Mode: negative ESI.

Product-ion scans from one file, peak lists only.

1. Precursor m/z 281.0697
VS above 50% of base peak at m/z 221.0109.
S 15-50% at m/z 119.0136; 112.9834; 94.9770; 68.9942; 59.0089.
M 4-15% at m/z 203.0013; 178.9856; 133.0078; 129.0141; 85.0261; 61.9867.

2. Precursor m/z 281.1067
VS above 50% of base peak at m/z 61.9856.
M 4-15% at m/z 88.0394; 60.0143; 59.0099.

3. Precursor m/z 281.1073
VS above 50% of base peak at m/z 68.9942; 59.0122.
S 15-50% at m/z 189.1147; 165.0732; 137.0789; 130.0297; 116.9488; 112.9820; 101.0265.
M 4-15% at m/z 217.1032; 200.9617; 198.9520; 185.1534; 180.9810; 180.0781; 76.9665; 61.9813; 41.9993.

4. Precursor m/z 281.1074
VS above 50% of base peak at m/z 68.9883.
S 15-50% at m/z 112.9728; 59.0088.

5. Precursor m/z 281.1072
VS above 50% of base peak at m/z 68.9929.
S 15-50% at m/z 200.9573; 112.9803; 70.9918; 59.0099; 41.9965.

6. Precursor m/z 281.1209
VS above 50% of base peak at m/z 281.1226.
S 15-50% at m/z 185.1546.
M 4-15% at m/z 238.0546; 237.0577; 223.0423; 209.0216; 185.1145; 143.1060; 141.1208; 112.9771; 97.0637; 96.9573; 68.9998; 68.9928; 61.9811; 59.0098; 44.9939.

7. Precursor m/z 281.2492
VS above 50% of base peak at m/z 281.2493.
M 4-15% at m/z 253.0910; 185.1486; 68.9904; 61.9842; 59.0097.
W below 4% at m/z 279.2294; 263.1710; 223.0231; 221.0955; 185.1085; 167.0992; 143.1008; 123.0352; 115.0698; 115.0337; 113.0918; 112.9859; 95.0490; 83.0426; 73.0262.

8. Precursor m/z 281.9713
VS above 50% of base peak at m/z 136.0338; 116.9239.
S 15-50% at m/z 238.0478; 237.9850; 219.9704; 201.9583; 108.0408; 98.9524; 61.9864.
M 4-15% at m/z 263.9704; 186.1541; 164.0339; 138.0474; 135.0277; 110.9683; 96.9543; 45.9893.

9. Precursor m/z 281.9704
VS above 50% of base peak at m/z 197.0284; 165.0023; 154.0213; 121.9965; 41.9955.
S 15-50% at m/z 139.0037; 61.9866.
M 4-15% at m/z 240.0591; 237.9876; 165.0402; 160.0356; 159.9912; 133.9898; 127.0089; 126.0242; 119.0332; 115.9975; 111.0025; 85.0026; 80.9604; 69.9963; 68.9928; 67.9989; 62.9902; 60.0131; 59.0098; 45.9894; 44.0103.

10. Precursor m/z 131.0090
VS above 50% of base peak at m/z 68.9942; 41.9966.
S 15-50% at m/z 61.9845; 59.0229.
M 4-15% at m/z 59.0143; 45.9914; 40.9997.

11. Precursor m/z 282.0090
VS above 50% of base peak at m/z 197.0285; 165.0024; 154.0232; 138.9972; 121.9950; 41.9974.
S 15-50% at m/z 133.9866; 127.0137; 80.9618; 61.9844.
M 4-15% at m/z 237.9942; 187.9890; 148.0558; 140.0097; 134.0402; 126.0243; 111.0011; 68.9917; 59.0110.
W below 4% at m/z 159.9931; 158.9902; 150.0616; 150.0479; 149.0613; 139.9998; 97.0029; 85.0053; 45.9876.

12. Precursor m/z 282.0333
VS above 50% of base peak at m/z 59.0109.
S 15-50% at m/z 246.0059; 222.0084; 221.0082; 203.9994; 202.9987; 186.0510; 185.9879; 177.0365; 161.8885; 135.9686; 125.0276; 117.0136; 78.9569; 57.0286.

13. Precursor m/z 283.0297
VS above 50% of base peak at m/z 283.0296; 247.0154; 221.0088; 187.0441; 125.0200; 103.0031; 99.0073; 61.0075; 59.0110.
S 15-50% at m/z 265.0097; 202.9932; 201.0310; 103.0401; 94.9742; 85.0067; 42.9971.

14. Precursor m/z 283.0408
VS above 50% of base peak at m/z 265.0708; 212.0795; 164.0684; 59.0120.
S 15-50% at m/z 265.2468; 255.0864; 241.0710; 240.0831; 240.0657; 222.0629; 176.0281; 97.0375; 61.9833; 41.9965.
M 4-15% at m/z 201.0983; 198.0677; 196.0844; 184.0148; 183.0113; 176.0393; 147.0400; 112.0233; 103.0343; 93.0289; 91.0516; 85.0208; 72.9868; 68.9929.

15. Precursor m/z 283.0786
VS above 50% of base peak at m/z 61.9856.

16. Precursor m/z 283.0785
VS above 50% of base peak at m/z 61.9855.

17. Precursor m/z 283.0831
VS above 50% of base peak at m/z 265.0799; 241.0666; 240.0765; 61.9833; 59.0109; 41.9955.
S 15-50% at m/z 283.0856; 265.2467; 255.0908; 255.0773; 222.0796; 222.0670; 220.1436; 212.0795; 198.0637; 178.9814; 129.0887; 129.0170; 103.0328; 96.9587; 85.0259; 61.9877.

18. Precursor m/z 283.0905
VS above 50% of base peak at m/z 88.0380.
S 15-50% at m/z 130.0469.

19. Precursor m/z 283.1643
VS above 50% of base peak at m/z 61.9855.

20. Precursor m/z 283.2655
VS above 50% of base peak at m/z 283.2630.
W below 4% at m/z 265.2515.

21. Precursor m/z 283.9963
VS above 50% of base peak at m/z 78.9569.
S 15-50% at m/z 169.9919; 160.0373; 96.9780; 59.0088.

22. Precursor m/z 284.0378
VS above 50% of base peak at m/z 78.9557.
S 15-50% at m/z 98.9527; 96.9642; 96.9587.

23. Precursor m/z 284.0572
VS above 50% of base peak at m/z 78.9583.
S 15-50% at m/z 120.9667; 59.0099.

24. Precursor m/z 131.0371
VS above 50% of base peak at m/z 68.9963; 55.0156.
S 15-50% at m/z 99.0057.
M 4-15% at m/z 71.0094; 69.0301; 61.9855; 59.0109; 58.0011; 57.0318; 40.9978.

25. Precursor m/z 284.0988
VS above 50% of base peak at m/z 104.0323; 78.9558.
S 15-50% at m/z 135.9754; 74.0201.
M 4-15% at m/z 72.0061.
W below 4% at m/z 129.0187.

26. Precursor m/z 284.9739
VS above 50% of base peak at m/z 223.0261; 59.0110.
M 4-15% at m/z 199.1794; 184.9833; 165.0550; 154.9442; 147.0437; 136.9868; 131.0683; 130.0840; 118.9891; 85.0248; 80.9619; 68.9906; 61.9867; 57.0319; 55.0157; 44.9950; 41.9956.
W below 4% at m/z 238.9675; 204.9610; 188.9794; 125.0310; 119.0457; 111.0146; 96.9561; 83.0122; 46.9930.

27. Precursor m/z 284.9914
VS above 50% of base peak at m/z 59.0110.
S 15-50% at m/z 195.0506; 103.0401.
M 4-15% at m/z 240.9472; 61.9856.

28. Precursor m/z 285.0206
VS above 50% of base peak at m/z 129.0138; 59.0110.
S 15-50% at m/z 147.0264; 104.0322; 101.0234; 78.9557.
M 4-15% at m/z 223.0299; 221.0021; 135.9801; 105.0363; 105.0190; 103.0343; 99.0043; 85.0272; 74.0188; 57.0297.

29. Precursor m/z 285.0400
VS above 50% of base peak at m/z 59.0109.
S 15-50% at m/z 184.9849; 78.9557.
M 4-15% at m/z 213.0554; 204.9225; 197.0601; 196.0550; 178.9328; 109.0512.

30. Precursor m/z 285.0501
VS above 50% of base peak at m/z 59.0099.
S 15-50% at m/z 105.0162; 61.9866.
M 4-15% at m/z 249.0214; 223.0258; 128.0278; 115.0115.

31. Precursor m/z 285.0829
VS above 50% of base peak at m/z 105.0162.
S 15-50% at m/z 59.0110.
M 4-15% at m/z 150.0325; 134.0257; 134.0192; 128.0691; 75.0023; 61.9844; 46.9910.

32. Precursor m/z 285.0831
VS above 50% of base peak at m/z 105.0162.
S 15-50% at m/z 59.0110.
M 4-15% at m/z 150.0325; 134.0257; 134.0192; 128.0691; 75.0023; 61.9844; 46.9910.

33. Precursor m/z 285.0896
VS above 50% of base peak at m/z 105.0147.
S 15-50% at m/z 61.9855; 59.0110.
M 4-15% at m/z 150.0376; 134.0256; 128.0674; 75.0071; 46.9930.

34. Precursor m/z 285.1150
VS above 50% of base peak at m/z 59.0109.
S 15-50% at m/z 267.2063; 240.0570; 223.0299; 157.1152; 61.9866.
M 4-15% at m/z 240.0722; 238.9626; 225.1511; 223.2080; 197.0482; 180.9747; 178.9740; 177.9993; 169.0622; 99.0406; 87.0404; 85.0622; 85.0247; 71.0449; 44.9940; 41.9937.

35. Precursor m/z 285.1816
VS above 50% of base peak at m/z 165.0529; 147.0418; 119.0333; 59.0099.
S 15-50% at m/z 103.0528.
M 4-15% at m/z 238.9649; 223.0216; 199.1790; 161.0454; 154.9404; 130.0838; 91.0530; 80.9618; 72.9904; 61.9844.
W below 4% at m/z 266.9725; 225.1849; 188.9849; 182.1488; 166.0584; 160.0304; 108.0178; 96.9560; 44.9978; 44.0103; 41.9947.

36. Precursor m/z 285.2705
VS above 50% of base peak at m/z 285.2689; 283.2653.
S 15-50% at m/z 223.0279; 59.0109.
M 4-15% at m/z 267.2592; 184.9811; 178.0050; 61.9833; 44.9958.
W below 4% at m/z 238.9606; 179.0154; 178.9835; 96.9587.

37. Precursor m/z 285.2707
VS above 50% of base peak at m/z 285.2668; 283.2727.
M 4-15% at m/z 238.9630; 223.0240; 178.0127; 61.9856; 59.0121; 44.9940.

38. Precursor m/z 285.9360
VS above 50% of base peak at m/z 285.9397; 126.8999; 59.0110.
S 15-50% at m/z 250.0496; 223.0194; 164.0720; 164.0612; 159.0309; 152.0342; 147.0469; 110.0188; 109.0321; 82.0244; 81.0312; 72.9880; 61.9899; 61.9833; 60.0143.

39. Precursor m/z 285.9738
VS above 50% of base peak at m/z 61.9844.
S 15-50% at m/z 283.2605; 160.0374; 59.0088.

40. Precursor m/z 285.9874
VS above 50% of base peak at m/z 136.9849; 59.0088.
S 15-50% at m/z 231.0374; 160.0357; 148.9568; 114.9994; 82.0231; 71.0107; 61.9844; 60.0132.

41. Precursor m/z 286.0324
VS above 50% of base peak at m/z 78.9569.
S 15-50% at m/z 96.9683.
M 4-15% at m/z 59.0120.
W below 4% at m/z 224.9847.

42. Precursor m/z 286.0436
VS above 50% of base peak at m/z 78.9569.
S 15-50% at m/z 96.9683.
M 4-15% at m/z 59.0120.
W below 4% at m/z 224.9847.

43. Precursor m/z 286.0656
VS above 50% of base peak at m/z 201.0863; 115.0836; 88.0379; 61.9854.
S 15-50% at m/z 159.0839; 159.0679; 157.0993; 114.0219; 112.0381; 84.0043.

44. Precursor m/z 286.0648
VS above 50% of base peak at m/z 88.0368; 61.9867.
S 15-50% at m/z 201.0885; 160.0357; 115.0852; 84.0058; 63.9875.
M 4-15% at m/z 224.0243; 159.0734; 139.0816; 105.0162; 84.0148; 62.9826; 59.0088; 40.0156.

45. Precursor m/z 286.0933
VS above 50% of base peak at m/z 93.0438; 59.0110.
S 15-50% at m/z 41.9956.
M 4-15% at m/z 190.0355; 147.0315; 135.0524; 94.9782; 66.0315.

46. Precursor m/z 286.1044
VS above 50% of base peak at m/z 93.0425; 59.0110.
S 15-50% at m/z 94.9769; 41.9956.
M 4-15% at m/z 226.0807; 190.0357; 147.0266; 135.0526; 66.0327.

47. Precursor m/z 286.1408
VS above 50% of base peak at m/z 241.0666; 196.2022; 61.9855; 59.0088.
S 15-50% at m/z 277.0584; 242.1963; 242.0784; 241.9955; 240.0591; 223.0319; 223.0193; 210.1185; 180.0002; 179.9795; 168.1149; 142.0239; 129.0632; 126.9014; 126.0525; 98.0226; 87.0535; 86.0003; 60.0110; 59.0131; 58.9905; 54.0304; 45.9894.

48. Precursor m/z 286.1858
VS above 50% of base peak at m/z 141.0642; 87.0522; 61.9855; 59.0099.
S 15-50% at m/z 242.0720; 241.0645; 240.0614; 212.2063; 198.0697; 196.2062; 179.9947; 168.1168; 98.0212; 79.9537; 41.9965.

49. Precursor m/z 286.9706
VS above 50% of base peak at m/z 227.1962; 146.9757; 59.0100.
S 15-50% at m/z 224.9622; 180.9411; 154.9372; 100.9982.

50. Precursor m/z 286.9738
VS above 50% of base peak at m/z 227.1984; 59.0100.
S 15-50% at m/z 191.0508; 141.0112; 99.0004.

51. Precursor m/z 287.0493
VS above 50% of base peak at m/z 227.2018; 132.0270.
S 15-50% at m/z 115.0008; 88.0393.
M 4-15% at m/z 181.0067; 180.9840; 172.0045; 154.0108; 140.9924; 115.0068; 78.9582; 71.0106; 59.0098.
